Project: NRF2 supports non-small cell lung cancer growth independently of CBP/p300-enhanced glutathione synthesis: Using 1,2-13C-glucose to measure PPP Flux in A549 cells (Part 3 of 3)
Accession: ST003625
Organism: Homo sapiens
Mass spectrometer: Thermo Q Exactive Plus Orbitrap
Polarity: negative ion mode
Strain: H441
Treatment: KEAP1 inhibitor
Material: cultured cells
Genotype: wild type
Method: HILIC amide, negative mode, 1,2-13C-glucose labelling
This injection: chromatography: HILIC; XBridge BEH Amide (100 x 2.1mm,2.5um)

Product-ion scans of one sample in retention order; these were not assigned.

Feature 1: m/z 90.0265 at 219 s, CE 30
[58.028, 1];[72.016, 4];[88.011, 3];[90.027, 100]

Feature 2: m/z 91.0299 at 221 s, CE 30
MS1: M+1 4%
[73.019, 3];[73.995, 1];[89.014, 2];[91.030, 100]

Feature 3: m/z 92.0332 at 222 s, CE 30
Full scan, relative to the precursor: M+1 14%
[65.013, 6];[90.017, 4];[92.033, 100]

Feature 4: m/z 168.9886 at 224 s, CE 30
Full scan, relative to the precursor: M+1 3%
[71.013, 1];[85.040, 1];[97.065, 2];[108.045, 1];[110.023, 1];[112.050, 1];[125.061, 1];[125.071, 1];[125.096, 3];[127.050, 2];[139.087, 1];[151.049, 1];[168.989, 100]

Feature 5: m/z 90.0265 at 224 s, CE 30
[59.012, 2];[60.016, 4];[72.016, 4];[88.011, 3];[90.027, 100]

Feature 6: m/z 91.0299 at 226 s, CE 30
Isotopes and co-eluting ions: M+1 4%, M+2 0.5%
[50.002, 1];[60.016, 1];[61.019, 1];[73.019, 4];[89.014, 2];[91.030, 100]

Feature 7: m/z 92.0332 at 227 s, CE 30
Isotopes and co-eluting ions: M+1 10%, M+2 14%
[65.013, 13];[85.940, 5];[92.033, 100]

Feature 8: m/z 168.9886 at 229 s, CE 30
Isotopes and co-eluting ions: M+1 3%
[59.013, 1];[85.039, 1];[93.887, 1];[95.979, 1];[97.065, 1];[98.024, 2];[108.044, 1];[110.022, 1];[125.061, 1];[125.096, 2];[127.051, 1];[150.988, 1];[151.050, 1];[168.989, 100]

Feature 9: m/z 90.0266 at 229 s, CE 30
[72.016, 4];[90.027, 100]

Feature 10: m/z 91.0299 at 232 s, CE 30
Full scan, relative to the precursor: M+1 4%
[50.002, 1];[73.019, 3];[89.014, 3];[91.030, 100]

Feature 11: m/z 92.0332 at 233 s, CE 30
[50.076, 7];[59.982, 6];[65.013, 17];[85.974, 7];[92.033, 100]

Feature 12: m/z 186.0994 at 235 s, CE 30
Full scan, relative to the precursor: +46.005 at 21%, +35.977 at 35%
[59.013, 9];[60.019, 50];[61.025, 100];[72.019, 20];[73.025, 25];[74.032, 11];[91.036, 13];[92.042, 15];[93.048, 9];[104.042, 5];[105.048, 9];[117.048, 8];[124.066, 17];[125.096, 36]

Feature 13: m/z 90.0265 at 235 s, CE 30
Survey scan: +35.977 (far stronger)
[59.013, 13];[60.016, 6];[60.019, 9];[72.016, 11];[90.027, 100]

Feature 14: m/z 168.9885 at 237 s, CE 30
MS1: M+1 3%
[50.928, 1];[59.013, 2];[71.013, 4];[85.040, 1];[97.065, 1];[125.071, 1];[125.096, 3];[127.050, 3];[150.988, 1];[168.989, 100]

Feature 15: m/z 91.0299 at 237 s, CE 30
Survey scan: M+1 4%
[50.002, 2];[60.016, 5];[60.019, 3];[61.019, 4];[64.018, 1];[73.019, 4];[73.025, 1];[89.014, 3];[91.030, 100]

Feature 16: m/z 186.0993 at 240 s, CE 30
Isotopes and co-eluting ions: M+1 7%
[59.013, 9];[60.019, 54];[61.025, 100];[72.019, 21];[73.025, 32];[74.031, 11];[88.003, 6];[88.039, 14];[89.023, 8];[89.053, 6];[91.036, 15];[92.042, 15];[93.048, 10];[105.048, 8];[117.048, 12];[124.065, 18];[125.096, 21]

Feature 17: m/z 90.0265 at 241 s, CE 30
[89.940, 6];[90.027, 100];[90.033, 13];[90.046, 21]

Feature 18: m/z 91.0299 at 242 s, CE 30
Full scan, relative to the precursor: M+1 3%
[50.002, 2];[59.080, 1];[73.020, 3];[89.014, 2];[91.030, 100]

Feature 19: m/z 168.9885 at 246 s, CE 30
[57.033, 1];[59.013, 2];[71.013, 2];[85.040, 2];[96.959, 2];[97.065, 2];[98.024, 1];[113.099, 1];[123.055, 2];[125.096, 4];[127.050, 3];[150.989, 2];[151.051, 2];[168.989, 100]

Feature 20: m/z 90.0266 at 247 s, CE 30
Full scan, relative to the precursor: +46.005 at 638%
[72.016, 7];[90.027, 100]

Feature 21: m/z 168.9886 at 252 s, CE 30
[59.013, 2];[71.013, 4];[95.980, 4];[125.060, 4];[125.071, 3];[125.096, 5];[141.818, 2];[151.075, 2];[168.989, 100]

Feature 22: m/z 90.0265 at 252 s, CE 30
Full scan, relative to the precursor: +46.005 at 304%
[56.086, 6];[76.118, 6];[82.326, 6];[90.027, 100]

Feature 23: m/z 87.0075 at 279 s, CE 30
[58.057, 48];[59.012, 60];[60.707, 47];[71.013, 100];[71.133, 45];[82.853, 44];[83.802, 46]

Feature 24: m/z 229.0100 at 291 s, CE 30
[78.958, 100];[96.968, 30];[101.003, 4];[112.998, 24];[113.071, 30];[114.019, 4];[114.055, 19];[115.003, 13];[138.979, 6];[156.936, 55];[185.093, 18];[211.001, 12];[229.013, 24]

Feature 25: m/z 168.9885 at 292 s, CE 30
[78.958, 100]

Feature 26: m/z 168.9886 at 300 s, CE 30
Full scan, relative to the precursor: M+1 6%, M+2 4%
[71.013, 8];[78.958, 84];[80.964, 9];[96.968, 14];[150.970, 7];[151.973, 4];[168.989, 100]

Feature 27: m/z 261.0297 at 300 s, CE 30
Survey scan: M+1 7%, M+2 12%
[78.958, 28];[96.968, 100];[138.979, 5];[261.029, 8]

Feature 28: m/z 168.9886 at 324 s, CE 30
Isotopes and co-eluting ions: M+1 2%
[77.014, 2];[78.958, 21];[96.968, 1];[125.096, 2];[150.970, 1];[168.989, 100]

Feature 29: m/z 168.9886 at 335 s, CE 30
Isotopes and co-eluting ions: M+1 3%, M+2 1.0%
[56.949, 1];[59.013, 1];[71.013, 1];[78.958, 10];[96.969, 3];[125.096, 2];[127.050, 1];[150.969, 2];[150.988, 1];[168.989, 100]

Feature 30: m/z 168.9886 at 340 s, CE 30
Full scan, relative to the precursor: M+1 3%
[57.033, 1];[77.014, 1];[78.958, 9];[96.968, 1];[125.096, 2];[127.050, 1];[150.969, 1];[168.989, 100]

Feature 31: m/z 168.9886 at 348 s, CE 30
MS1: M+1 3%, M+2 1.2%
[64.944, 1];[77.014, 1];[78.958, 5];[95.981, 1];[96.959, 1];[97.065, 1];[125.096, 2];[133.032, 1];[150.969, 2];[150.988, 1];[168.989, 100]

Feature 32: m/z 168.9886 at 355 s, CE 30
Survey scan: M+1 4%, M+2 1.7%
[59.013, 1];[71.013, 1];[77.014, 1];[78.958, 5];[87.008, 1];[96.959, 1];[96.968, 1];[97.065, 1];[125.097, 1];[127.050, 1];[150.969, 2];[168.989, 100]

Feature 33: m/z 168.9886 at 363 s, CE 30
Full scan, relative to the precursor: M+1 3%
[59.013, 1];[77.014, 1];[78.958, 4];[97.041, 1];[125.096, 2];[150.969, 3];[150.988, 1];[168.989, 100]

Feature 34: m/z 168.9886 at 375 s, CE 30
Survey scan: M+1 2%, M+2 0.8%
[77.014, 1];[78.958, 2];[95.977, 1];[125.060, 1];[125.071, 1];[125.096, 2];[126.018, 1];[150.969, 3];[168.989, 100]

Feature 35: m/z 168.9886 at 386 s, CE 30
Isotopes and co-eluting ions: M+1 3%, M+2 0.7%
[77.014, 1];[78.958, 3];[95.979, 1];[112.980, 1];[125.071, 1];[125.096, 2];[150.969, 3];[150.988, 1];[162.118, 1];[168.989, 100]

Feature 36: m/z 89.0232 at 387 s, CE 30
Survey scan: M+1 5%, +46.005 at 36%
[60.992, 21];[71.013, 5];[87.008, 2];[89.023, 100]

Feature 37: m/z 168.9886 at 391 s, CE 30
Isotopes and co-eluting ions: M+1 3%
[53.043, 1];[77.014, 1];[78.958, 2];[87.007, 1];[96.959, 1];[97.065, 1];[125.071, 1];[125.096, 1];[126.988, 1];[127.050, 1];[138.028, 1];[150.968, 3];[168.989, 100]

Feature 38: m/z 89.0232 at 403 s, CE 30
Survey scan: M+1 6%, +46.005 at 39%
[59.013, 1];[60.992, 8];[71.013, 3];[83.077, 1];[83.919, 1];[87.008, 4];[89.023, 100]

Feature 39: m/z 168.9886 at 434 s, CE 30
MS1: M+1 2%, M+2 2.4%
[59.013, 1];[73.021, 1];[74.042, 1];[95.977, 1];[95.982, 1];[96.959, 1];[97.065, 1];[109.042, 1];[125.008, 1];[125.060, 1];[125.096, 2];[126.988, 3];[144.960, 1];[150.969, 1];[168.989, 100]

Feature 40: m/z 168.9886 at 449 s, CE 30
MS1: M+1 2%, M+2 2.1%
[76.979, 1];[78.958, 1];[115.996, 1];[125.096, 2];[126.988, 3];[150.969, 3];[160.034, 1];[166.964, 1];[168.989, 100]
